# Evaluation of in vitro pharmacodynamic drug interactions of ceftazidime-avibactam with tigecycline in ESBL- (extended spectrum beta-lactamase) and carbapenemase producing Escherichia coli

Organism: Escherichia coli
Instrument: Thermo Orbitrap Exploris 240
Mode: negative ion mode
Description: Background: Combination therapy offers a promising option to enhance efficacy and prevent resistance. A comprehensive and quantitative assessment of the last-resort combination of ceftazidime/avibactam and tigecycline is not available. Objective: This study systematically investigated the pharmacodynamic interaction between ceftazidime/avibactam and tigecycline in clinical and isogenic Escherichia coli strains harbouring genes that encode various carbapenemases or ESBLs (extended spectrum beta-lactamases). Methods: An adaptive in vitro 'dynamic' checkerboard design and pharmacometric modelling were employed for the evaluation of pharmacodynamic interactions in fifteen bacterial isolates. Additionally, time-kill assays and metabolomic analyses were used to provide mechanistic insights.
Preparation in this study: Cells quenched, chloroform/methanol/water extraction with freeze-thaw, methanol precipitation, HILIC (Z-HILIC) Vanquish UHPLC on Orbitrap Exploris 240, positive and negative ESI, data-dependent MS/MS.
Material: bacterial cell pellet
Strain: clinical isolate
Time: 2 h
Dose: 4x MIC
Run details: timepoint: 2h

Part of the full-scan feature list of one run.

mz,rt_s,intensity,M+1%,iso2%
267.197,44,7.8e5,-,-
742.610,44,7.6e5,-,-
309.244,44,5.1e5,-,-
281.151,45,2.4e6,-,-
377.237,45,2.3e6,-,-
489.278,45,1.7e6,-,-
116.929,45,1.3e6,-,-
383.354,45,1.2e6,-,-
397.333,45,7.7e5,-,-
395.354,45,6.9e5,-,-
191.108,46,1.8e6,-,-
453.395,46,1.6e6,-,-
254.140,46,1.5e6,-,-
341.306,46,8.4e5,-,-
335.227,46,1.8e6,-,-
513.310,46,1.4e6,-,-
70.817,46,7.5e5,-,-
301.238,46,6.5e5,-,-
686.420,47,1.3e6,-,-
565.520,47,1.0e6,-,-
63.809,48,1.8e6,-,-
206.119,48,1.3e6,-,-
313.275,48,1.2e6,-,-
338.315,48,1.1e6,-,-
225.150,48,1.0e6,-,-
567.535,48,8.2e5,-,-
523.473,48,8.1e5,-,-
171.103,48,7.9e5,-,-
70.313,48,7.1e5,-,-
277.217,48,2.3e6,-,-
537.489,48,2.2e6,-,-
509.458,48,1.6e6,-,-
355.322,48,1.4e6,-,-
327.291,48,6.2e5,-,-
149.061,49,2.3e6,-,-
247.170,49,2.0e6,-,-
277.185,49,1.3e6,-,-
419.229,49,7.8e5,-,-
361.188,49,7.4e5,-,-
355.286,49,5.7e5,-,-
283.228,49,1.5e6,-,-
327.191,49,8.4e5,-,-
483.442,49,8.1e5,-,-
251.129,49,6.9e5,-,-
403.235,49,5.9e5,-,-
303.182,49,4.7e5,-,-
405.214,49,4.7e5,-,-
321.174,49,4.0e5,-,-
151.077,49,2.8e5,-,-
481.427,49,2.7e5,-,-
295.228,50,1.9e6,-,-
120.901,50,1.6e6,-,-
261.150,50,1.1e6,-,-
377.219,50,4.8e5,-,-
293.212,50,4.7e5,-,-
327.254,50,4.4e5,-,-
139.077,50,3.9e5,-,-
433.245,50,2.8e5,-,-
195.139,51,1.6e6,-,-
99.045,51,1.3e6,-,-
363.203,51,1.2e6,-,-
285.244,51,7.4e5,-,-
95.050,51,5.7e5,-,-
321.192,51,5.7e5,-,-
275.125,51,5.0e5,-,-
305.197,51,4.7e5,-,-
379.234,51,4.3e5,-,-
309.207,51,3.3e5,-,-
257.176,51,3.3e5,-,-
211.098,51,3.2e5,-,-
271.192,51,2.9e5,-,-
595.542,51,1.9e6,31,-
665.440,51,1.7e6,30,-
305.161,51,1.3e6,-,-
787.548,51,1.2e6,-,-
679.455,51,9.7e5,52,-
321.156,51,8.8e5,-,-
247.192,51,8.3e5,-,-
379.198,51,7.0e5,-,-
313.239,51,6.9e5,-,-
317.161,51,6.4e5,-,-
363.239,51,5.9e5,-,-
82.834,51,5.8e5,-,-
137.061,51,5.3e5,-,-
111.045,51,5.2e5,-,-
195.103,51,5.1e5,-,-
309.153,51,5.0e5,-,-
81.501,51,4.7e5,-,-
275.150,51,4.2e5,-,-
574.422,51,3.9e5,-,-
325.167,51,3.8e5,-,-
295.137,51,3.7e5,-,-
313.202,51,3.4e5,-,-
361.224,51,3.4e5,-,-
303.145,51,3.3e5,-,-
213.113,51,2.4e5,-,-
385.223,51,2.0e5,-,-
79.944,52,1.9e6,-,-
623.573,52,1.9e6,44,-
241.108,52,1.3e6,-,-
253.181,52,9.9e5,-,-
283.192,52,8.7e5,-,-
97.066,52,8.0e5,-,-
297.171,52,7.9e5,-,-
207.139,52,6.6e5,-,-
651.604,52,6.5e5,-,-
421.245,52,4.8e5,-,-
333.156,52,4.8e5,-,-
743.487,52,4.5e5,-,-
183.022,52,4.0e5,-,-
277.180,52,3.8e5,-,-
257.140,52,3.7e5,-,-
663.424,52,3.3e5,-,-
245.176,52,2.7e5,-,-
151.040,52,2.0e5,-,-
183.139,53,2.1e6,14,-
83.058,53,1.5e6,-,-
321.146,53,1.2e6,-,-
257.212,53,9.4e5,-,-
229.145,53,6.3e5,-,-
229.181,53,5.9e5,-,-
223.134,53,5.9e5,-,-
224.166,53,4.8e5,-,-
389.292,53,4.6e5,-,-
845.658,53,3.3e5,-,-
295.192,53,3.2e5,-,-
329.270,53,2.6e5,-,-
233.176,53,2.4e5,-,-
285.134,53,2.0e5,-,-
736.487,53,1.8e5,-,-
319.140,53,1.8e5,-,-
241.181,53,1.1e6,-,-
250.153,53,3.6e5,-,-
234.158,53,2.3e5,-,-
237.186,53,1.8e5,-,-
169.124,54,2.0e6,10,-
722.507,54,1.4e6,-,-
708.490,54,1.3e6,28,-
243.197,54,9.5e5,-,-
277.145,54,9.1e5,-,-
269.176,54,6.2e5,-,-
788.552,54,6.2e5,-,-
776.546,54,5.8e5,-,-
80.055,54,5.7e5,-,-
81.501,54,5.6e5,-,-
83.170,54,5.2e5,-,-
771.518,54,4.9e5,-,-
236.105,54,4.7e5,-,-
85.949,54,3.6e5,-,-
307.155,54,3.3e5,-,-
251.165,54,2.8e5,-,-
273.171,54,2.1e5,-,-
265.181,54,1.9e5,-,-
235.134,54,1.9e5,-,-
76.500,55,1.7e6,-,-
701.495,55,1.4e6,-,-
227.165,55,1.2e6,-,-
763.513,55,7.2e5,46,-
719.529,55,7.2e5,-,-
269.140,55,7.1e5,-,-
281.176,55,6.2e5,-,-
735.482,55,4.7e5,-,-
315.254,55,3.9e5,-,-
279.160,55,2.6e5,-,-
82.946,55,2.5e5,-,-
712.492,55,2.3e5,-,-
80.948,55,1.3e5,-,-
155.108,55,2.2e6,-,-
661.464,55,2.1e6,-,-
263.129,55,1.3e6,-,-
495.273,55,1.1e6,35,-
219.103,55,9.1e5,-,-
241.145,55,6.5e5,-,-
243.160,55,2.8e5,-,-
633.432,55,2.4e5,-,-
215.129,55,2.4e5,-,-
299.186,55,1.7e5,-,-
209.155,56,1.8e6,12,-
242.176,56,1.7e6,-,-
424.247,56,1.4e6,-,-
677.495,56,8.7e5,32,-
177.092,56,7.7e5,-,-
416.375,56,7.7e5,-,-
199.134,56,6.2e5,-,-
201.113,56,5.3e5,-,-
185.118,56,5.3e5,-,-
215.165,56,5.3e5,-,-
173.118,56,4.8e5,-,-
523.304,56,3.9e5,-,-
649.464,56,3.5e5,-,-
704.487,56,3.2e5,69,-
275.140,56,3.1e5,-,-
658.445,56,3.1e5,35,-
625.504,56,2.8e5,-,-
494.289,56,2.5e5,-,-
466.295,56,1.9e5,-,-
691.499,56,4.6e5,-,-
732.545,56,3.7e5,-,-
688.247,56,1.2e5,-,-
76.500,57,2.0e6,-,-
634.445,57,1.5e6,39,7
675.479,57,1.3e6,-,-
79.615,57,6.9e5,-,-
79.391,57,4.7e5,-,-
606.414,57,2.1e5,-,-
571.497,57,1.6e5,-,-
720.532,57,1.4e5,-,-
73.385,57,1.0e5,-,-
76.723,57,8.7e4,-,-
648.460,58,8.9e5,-,-
76.611,58,6.0e5,-,-
632.429,58,5.7e5,-,-
756.554,58,4.3e5,43,-
745.547,58,2.9e5,-,-
78.169,58,2.8e5,-,-
688.522,58,2.5e5,-,-
79.726,58,2.3e5,-,-
732.517,58,1.9e5,-,-
201.026,58,1.8e5,-,-
646.445,58,1.2e5,-,-
102.056,58,1.1e5,-,-
84.616,58,9.3e4,-,-
718.529,58,2.4e6,-,-
676.492,58,2.1e6,-,-
83.058,58,1.3e6,-,-
78.057,58,8.9e5,-,-
73.609,58,3.5e5,-,-
79.502,58,1.7e5,-,-
86.061,58,1.0e5,-,-
409.405,59,1.1e5,-,-
340.188,59,1.1e5,-,-
186.881,59,9.3e4,-,-
136.991,59,8.7e4,-,-
74.943,59,8.3e4,-,-
251.148,59,7.5e4,-,-
730.540,60,1.8e6,47,-
747.562,60,2.2e5,-,-
599.529,60,1.9e5,-,-
191.020,60,1.2e5,-,-
713.495,60,9.5e4,-,-
690.506,60,1.9e6,55,18
653.536,60,2.3e5,-,-
82.505,60,1.4e5,-,-
846.661,60,1.1e5,-,-
125.036,60,6.4e4,-,-
639.520,61,1.5e5,-,-
716.564,61,1.3e5,-,-
255.229,61,1.1e5,-,-
651.521,61,1.0e5,-,-
789.556,61,1.2e5,-,-
663.424,61,8.1e4,-,-
106.041,62,6.8e5,-,-
97.041,62,1.3e5,-,-
312.190,62,9.9e4,-,-
166.984,62,9.5e4,-,-
157.097,64,1.3e5,-,-
740.524,64,1.2e5,-,-
298.025,64,1.1e5,-,-
156.111,64,7.7e4,-,-
60.017,65,2.3e6,-,-
61.988,65,8.8e5,-,-
626.508,65,1.1e5,-,-
654.539,65,9.6e4,-,-
241.145,65,3.1e5,-,-
285.171,65,7.0e4,-,-
601.525,65,6.1e4,-,-
209.155,66,7.6e5,18,-
201.113,66,2.8e5,-,-
191.108,66,1.6e5,-,-
627.550,66,1.2e5,-,-
265.108,66,7.3e4,-,-
211.098,66,6.5e4,-,-
267.160,66,6.2e4,-,-
185.082,66,5.8e4,-,-
275.140,66,1.9e5,-,-
178.096,66,8.8e4,-,-
136.863,66,7.6e4,-,-
309.125,66,6.9e4,-,-
277.123,67,2.3e5,-,-
313.100,67,1.7e5,-,-
340.119,67,1.3e5,-,-
235.098,67,8.6e4,-,-
169.098,68,8.9e4,-,-
271.166,68,7.7e4,-,-
315.097,68,7.2e4,-,-
255.224,68,5.8e4,-,-
626.548,68,2.8e5,-,-
156.991,68,1.6e5,-,-
201.000,68,1.1e5,-,-
572.501,68,5.8e4,-,-
129.092,69,8.3e5,-,-
598.517,70,2.1e5,-,-
654.578,70,1.1e5,-,-
141.017,71,5.9e5,-,-
135.895,71,1.6e5,-,-
137.892,71,5.9e4,-,-
157.120,72,1.6e5,-,-
609.557,72,1.0e5,53,-
157.117,72,9.8e4,-,-
641.090,72,8.6e4,-,-
597.548,72,5.9e4,-,-
165.041,73,1.1e5,-,-
158.939,73,8.7e4,-,-
581.526,73,8.1e4,-,-
134.895,73,1.5e6,-,-
136.892,73,4.4e5,-,-
352.213,73,3.0e5,-,-
171.832,73,1.5e5,-,-
420.251,73,7.5e4,-,-
376.165,73,7.1e4,-,-
90.010,73,6.1e4,-,-
253.111,74,2.3e5,-,-
194.906,74,1.7e5,-,-
249.136,74,1.2e5,-,-
130.096,74,9.4e4,-,-
625.580,74,6.9e4,-,-
363.185,74,6.4e4,-,-
132.900,74,6.2e4,-,-
109.041,75,5.8e5,-,-
132.057,75,3.4e5,-,-
239.126,75,2.2e5,-,-
148.052,75,1.6e5,-,-
123.057,75,1.3e5,-,-
223.028,75,9.2e4,-,-
313.079,75,8.4e4,-,-
173.829,75,6.5e4,-,-
107.036,75,5.0e5,-,-
167.837,75,4.0e5,-,-
97.041,75,3.6e5,-,-
169.834,75,3.4e5,-,-
124.052,75,3.3e5,-,-
120.057,75,3.2e5,-,-
147.068,75,2.2e5,-,-
131.036,75,1.9e5,-,-
205.087,75,1.1e5,-,-
338.198,75,8.5e4,-,-
93.035,75,5.7e4,-,-
239.060,76,1.4e5,-,-
143.071,76,6.2e4,-,-
182.989,76,6.0e4,-,-
249.150,76,1.9e5,-,-
235.121,76,1.5e5,-,-
353.217,76,1.2e5,-,-
102.064,76,6.0e4,-,-
172.958,77,3.3e5,-,-
328.169,77,1.3e5,-,-
215.129,77,9.9e4,-,-
770.494,77,9.6e4,-,-
732.518,77,8.2e4,-,-
140.986,77,6.2e4,-,-
327.291,77,6.1e4,-,-
145.052,78,1.7e6,-,-
109.041,78,1.6e6,-,-
133.052,78,1.4e6,-,-
92.025,78,1.1e6,-,-
130.041,78,1.0e6,-,-
124.052,78,9.4e5,-,-
97.041,78,7.2e5,-,-
76.500,78,7.2e5,-,-
148.052,78,4.8e5,-,-
122.036,78,4.2e5,-,-
150.067,78,3.4e5,-,-
144.057,78,3.4e5,-,-
100.934,78,3.1e5,-,-
99.020,78,3.0e5,-,-
130.944,78,2.3e5,-,-
571.498,78,2.2e5,-,-
166.054,78,2.2e5,-,-
149.047,78,2.0e5,-,-
309.175,78,1.8e5,-,-
666.455,78,1.1e5,-,-
73.609,78,1.0e5,-,-
186.114,78,8.8e4,-,-
684.459,78,7.7e4,-,-
162.982,78,7.7e4,-,-
702.548,78,7.7e4,-,-
127.051,78,6.8e4,-,-
674.968,78,6.5e4,-,-
179.038,78,3.9e5,-,-
659.949,78,3.4e5,35,-
232.925,78,1.0e5,-,-
147.947,78,9.8e4,-,-
199.063,78,8.0e4,-,-
189.090,78,7.2e4,-,-
125.900,78,5.8e4,-,-
155.002,79,1.8e6,-,-
119.017,79,5.9e5,-,-
305.216,79,5.3e5,-,-
66.010,79,3.8e5,-,-
78.057,79,3.5e5,-,-
89.024,79,2.7e5,-,-
319.231,79,2.3e5,-,-
599.529,79,1.7e5,58,-
196.994,79,1.5e5,-,-
167.108,79,1.2e5,-,-
96.970,79,1.1e5,-,-
713.996,79,1.1e5,-,-
678.498,79,1.0e5,-,-
680.971,79,9.8e4,-,-
232.978,79,8.7e4,-,-
